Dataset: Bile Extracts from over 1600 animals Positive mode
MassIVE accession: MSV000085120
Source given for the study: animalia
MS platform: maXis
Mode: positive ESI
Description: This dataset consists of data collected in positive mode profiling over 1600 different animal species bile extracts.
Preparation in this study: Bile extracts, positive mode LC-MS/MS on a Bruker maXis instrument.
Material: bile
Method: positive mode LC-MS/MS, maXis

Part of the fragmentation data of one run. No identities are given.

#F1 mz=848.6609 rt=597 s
167.0685,63  192.9938,63
216.9202,160  269.8568,60
336.8011,62  355.0555,59
544.2463,101  577.4820,66
588.5272,68  611.0123,58
848.6571,1000

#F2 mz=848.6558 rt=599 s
216.9204,47  226.9485,55
227.9550,45  260.9690,46
325.8138,40  482.2267,41
791.4917,41  848.6639,1000

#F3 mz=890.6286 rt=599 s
223.0616,100  299.0599,70
355.0365,64  355.0715,167
542.2374,68  579.5156,63
594.9379,66  601.5048,87
694.5211,75  822.4686,78
822.6463,1000  823.5597,153
823.6488,805  824.4990,72
824.5279,97  824.6603,511
825.6327,126  825.6882,106

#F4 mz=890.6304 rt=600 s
164.9232,72  223.0631,55
299.0372,56  317.2059,42
355.0648,56  484.3170,42
822.4634,63  822.5446,200
822.6459,1000  823.5173,52
823.6370,708  824.3779,43
824.4202,52  824.4833,57
824.5854,101  824.6620,327
825.6221,87  825.6962,68

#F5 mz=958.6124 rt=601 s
150.1079,75  164.9152,75
226.9547,121  568.4396,70
822.6357,1000  823.4564,62
823.5170,69  823.6412,568
824.5416,64  824.6483,285
825.6224,104  825.6833,92
897.7877,98  898.7239,74
899.7864,67  954.6885,59
955.7155,70  955.7853,78

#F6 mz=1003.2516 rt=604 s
223.0639,120  299.0626,383
300.0608,197  301.0565,96
355.0691,659  356.0706,363
357.0647,335  359.0257,339
360.0245,124  361.0233,136
371.1001,302  372.1006,210
373.0815,169  374.0861,105
429.0836,202  430.0847,129
431.0865,148  1003.2456,1000

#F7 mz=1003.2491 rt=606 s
223.0623,132  285.0089,103
299.0608,218  300.0601,154
355.0666,536  356.0683,297
357.0656,289  359.0247,256
360.0265,182  361.0266,168
371.0962,260  372.0990,157
373.0857,157  429.0820,158
430.0884,140  431.0821,138
445.1162,105  1003.2438,1000

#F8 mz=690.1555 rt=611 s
167.0558,481  168.0542,340
225.0459,376  227.0318,252
239.0935,606  240.0943,249
241.0951,292  285.0073,268
301.0538,283  357.0661,442
358.0620,251  359.0239,327
360.0297,360  361.0236,1000
362.0248,628  363.0284,283
432.0879,472  690.1631,943

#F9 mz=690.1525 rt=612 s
149.0454,246  167.0573,521
225.0421,499  226.0427,296
227.0273,244  239.0927,687
240.0936,331  241.0869,320
300.0593,284  356.0693,308
357.0535,270  359.0086,324
359.0315,350  360.0319,577
361.0223,1000  362.0203,483
431.0822,251  690.1555,519

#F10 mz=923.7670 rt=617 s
121.1027,63  158.9606,86
299.0571,73  319.2146,145
320.1958,79  321.1985,66
321.2436,171  639.4683,125
639.5065,89  640.4736,67
641.4927,109  642.5196,82
851.5120,58  854.6069,102
854.6591,259  855.6765,197
921.7474,341  923.7773,1000

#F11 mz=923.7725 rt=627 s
97.1029,60  226.9582,75
319.2386,95  321.2402,86
601.5215,77  637.4902,55
639.4436,75  639.4995,148
641.4866,96  641.5279,120
642.5251,76  785.6882,69
854.5330,79  854.6425,105
855.6497,67  856.6500,56
921.7603,281  923.7671,1000

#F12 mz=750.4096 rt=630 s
226.9607,70  379.2766,73
411.2647,38  616.4973,48
616.5630,148  678.6064,93
679.5727,72  709.2309,84
709.3833,1000  710.3165,148
710.3831,466  711.2542,50
711.3779,429  712.2575,46
712.3657,110  713.3959,43
748.6017,54  750.4203,54

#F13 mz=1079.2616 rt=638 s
226.9503,357  239.0952,128
299.0602,177  300.0588,158
301.0603,154  355.0693,282
356.0688,357  357.0643,348
358.0708,134  359.0306,129
360.0262,212  371.0975,219
372.1021,135  373.0777,254
429.0875,214  431.0721,149
1077.2689,998  1079.2690,1000

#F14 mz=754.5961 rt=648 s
158.9607,93  619.5320,64
686.4872,55  686.6031,1000
687.6104,441  688.4805,56
688.5794,106  688.6205,147
689.6100,58

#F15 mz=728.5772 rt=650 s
158.9590,49  309.1930,43
344.2569,67  521.3529,41
660.3293,41  660.4634,86
660.5882,1000  661.4706,45
661.5983,246  662.5935,223
685.3210,54  685.4248,153
686.4460,68

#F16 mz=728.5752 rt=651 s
122.9900,39  360.2796,41
442.2861,37  454.9899,40
527.2795,43  660.5860,1000
661.5870,483  662.6015,227
663.5961,88  663.7875,38
682.5832,69  685.4394,185
686.4371,82

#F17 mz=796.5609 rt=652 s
184.0779,76  213.0234,49
264.2605,45  345.2731,51
463.2222,49  660.4872,64
660.5876,1000  661.5950,466
662.5624,104  662.5961,164
663.6221,63

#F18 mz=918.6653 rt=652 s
176.0587,53  226.9536,52
319.2143,69  587.5560,45
639.3181,46  641.5136,52
849.6300,77  849.6975,169
850.6375,385  850.6869,1000
851.6472,328  851.6830,398
852.6810,143  854.5056,49
915.1705,47  916.7520,74

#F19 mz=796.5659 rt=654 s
149.1368,47  167.0073,38
184.0715,62  296.1153,47
299.0593,65  302.0456,43
595.9506,37  626.3054,41
660.2978,46  660.4111,37
660.4782,85  660.5861,1000
661.4439,59  661.4781,77
661.5928,436  662.6065,310
663.5612,78  663.6083,69

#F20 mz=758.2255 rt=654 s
149.0449,116  167.0562,496
225.0436,317  239.0958,518
240.0971,109  281.0508,118
299.0621,1000  300.0617,271
301.0614,125  344.9750,130
355.0692,288  359.0291,571
360.0255,155  361.0239,102
415.0368,255  416.0376,89
429.0910,170  503.1083,120

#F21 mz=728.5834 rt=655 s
593.4937,55  594.4705,26
660.5912,1000  661.4359,29
661.5937,342  662.5364,84
662.6066,254  663.5558,33
663.6246,68  682.5497,41
684.5602,37  685.4489,122
686.3569,36  686.4379,128
726.7605,26

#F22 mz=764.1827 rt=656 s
167.0560,874  169.0546,405
225.0420,512  227.0416,362
239.0953,503  240.0957,347
241.0923,374  299.0610,857
300.0647,601  301.0606,899
302.0598,297  357.0680,378
359.0301,545  360.0281,357
361.0217,578  415.0368,264
417.0350,354  764.1784,1000

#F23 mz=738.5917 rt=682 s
158.9635,94  204.9771,54
469.2177,47  670.6101,1000
671.5056,137  671.6097,526
672.5809,107  672.6130,125
674.5083,71  674.6061,296

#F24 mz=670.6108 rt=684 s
186.9774,21  670.6111,1000

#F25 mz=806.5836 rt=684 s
670.5219,138  670.6152,1000
671.4191,55  671.6174,333
672.5984,168  674.5427,64
674.6093,416  804.3654,50
804.4175,58  804.4958,58

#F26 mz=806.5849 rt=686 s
524.2365,89  670.3631,81
670.4987,101  670.6100,1000
671.4885,98  671.6123,490
672.5558,88  672.6193,119
674.5026,52  674.6208,280
675.6069,125  804.4433,62
804.5004,47

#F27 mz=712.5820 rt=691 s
135.0034,49  204.9419,50
305.8687,43  539.1881,47
644.4870,169  644.5963,1000
645.4870,47  645.5907,481
646.5563,100  646.6074,148

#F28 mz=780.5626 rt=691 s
97.0654,68  167.0546,53
203.0671,52  226.9546,72
442.9502,53  559.5533,55
644.4282,96  644.5959,1000
645.4486,66  645.5317,104
645.5907,622  646.6050,92
647.5884,60

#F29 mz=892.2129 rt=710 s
167.0259,133  167.0557,871
225.0441,448  239.0964,1000
240.0975,210  241.0965,217
299.0488,383  355.0679,746
356.0705,165  359.0213,694
360.0295,277  429.0869,478
430.0739,137  475.0118,295
478.9653,273  480.9525,151
489.0592,193  549.0158,257

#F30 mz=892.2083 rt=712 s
149.0423,256  167.0538,863
225.0450,660  239.0945,970
240.0992,287  241.0872,262
299.0562,744  300.0615,309
355.0677,985  356.0714,470
359.0263,1000  360.0330,224
373.0803,252  415.0367,484
429.0791,405  475.0021,350
549.0233,325  637.0824,271

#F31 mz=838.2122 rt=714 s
167.0567,712  168.0595,253
225.0403,313  239.0937,1000
240.0974,319  241.0901,316
285.0073,213  299.0616,705
300.0573,423  301.0641,708
355.0644,545  356.0691,449
357.0672,769  358.0691,428
359.0320,278  359.0680,165
360.0313,210  838.2032,752

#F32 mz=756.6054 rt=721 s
226.9525,63  315.2148,51
500.9315,51  688.6107,1000
689.6324,279  690.6405,360
691.6535,111  692.6154,70

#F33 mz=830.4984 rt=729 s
167.0453,50  200.9535,64
216.8984,46  216.9217,47
226.9544,246  239.0926,85
299.0558,55  352.8895,54
355.0749,122  356.0661,63
415.0428,64  486.2682,43
526.1146,43  526.1663,73
526.2578,1000  527.2676,280
528.2525,99  830.5062,737

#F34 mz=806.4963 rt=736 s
146.9835,35  148.0039,208
158.9648,53  184.0705,247
226.9152,33  226.9490,216
270.9601,32  362.9309,47
430.8801,32  430.9142,105
486.2609,141  498.9007,39
526.1105,39  526.2551,1000
527.2083,70  527.2592,258
528.2578,103  806.4971,756

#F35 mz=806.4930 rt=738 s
146.9638,39  148.0054,188
158.9659,63  184.0731,520
200.9515,49  226.9509,195
327.2146,37  362.9150,41
437.2122,36  486.2628,118
487.2714,63  526.1140,46
526.2542,985  527.2615,367
528.2470,79  560.2664,33
683.5037,35  806.4954,1000

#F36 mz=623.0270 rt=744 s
267.9367,58  290.9303,86
329.9504,63  331.9558,136
351.9592,120  393.9691,245
413.9726,152  415.9705,241
455.9875,164  457.9806,82
475.9945,283  477.9233,111
477.9879,435  478.9724,63
540.0056,1000  540.9973,81
558.0187,277  623.0330,791

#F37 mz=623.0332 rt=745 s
269.9438,65  274.9372,55
331.9534,142  333.9594,52
351.9595,104  393.9716,219
411.9846,67  413.9780,112
415.9712,194  455.9842,204
475.9933,218  477.9890,355
478.9749,55  540.0080,1000
541.0065,101  558.0175,308
602.0287,49  623.0309,843

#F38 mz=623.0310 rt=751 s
287.9346,62  289.9463,76
291.9404,60  331.9551,147
351.9589,112  393.9686,302
395.9619,60  413.9820,182
415.9706,144  455.9850,268
457.9875,58  475.9888,293
477.9893,375  478.9796,62
540.0051,1000  541.0072,145
558.0155,406  623.0294,951

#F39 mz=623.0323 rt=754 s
287.9502,64  289.9457,60
331.9500,123  351.9627,111
353.9522,56  393.9697,230
413.9768,152  415.9698,107
455.9849,211  457.9810,69
475.9910,232  477.9880,448
478.9937,66  540.0044,1000
541.0023,119  558.0151,294
559.0025,55  623.0306,905

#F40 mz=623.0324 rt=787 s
125.9932,57  269.9366,67
289.9423,97  331.9530,140
351.9595,123  353.9521,63
393.9731,262  413.9771,185
415.9722,141  455.9878,166
457.9798,61  475.9947,225
477.9915,418  478.9865,57
540.0062,1000  541.0112,121
558.0154,348  623.0329,966

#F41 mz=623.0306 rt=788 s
287.9468,54  289.9458,80
291.9403,46  331.9537,133
351.9635,87  393.9695,229
413.9761,167  415.9725,161
455.9874,211  457.9834,55
475.9950,225  477.9890,373
478.9910,61  540.0059,1000
541.0082,98  558.0153,318
559.0235,55  623.0327,881

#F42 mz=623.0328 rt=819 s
287.9449,67  289.9425,69
290.9291,51  329.9561,54
331.9525,140  351.9579,94
353.9563,52  393.9698,230
413.9767,154  415.9717,147
455.9824,200  457.9817,60
475.9935,235  477.9873,375
540.0056,1000  541.0101,136
558.0141,321  623.0307,927

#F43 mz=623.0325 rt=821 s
289.9458,65  331.9524,145
351.9577,89  373.9615,53
393.9709,228  395.9638,60
413.9780,152  415.9733,136
455.9836,211  457.9882,53
475.9936,239  477.9908,364
478.9833,58  540.0057,1000
541.0081,102  558.0184,313
559.0220,56  623.0303,799
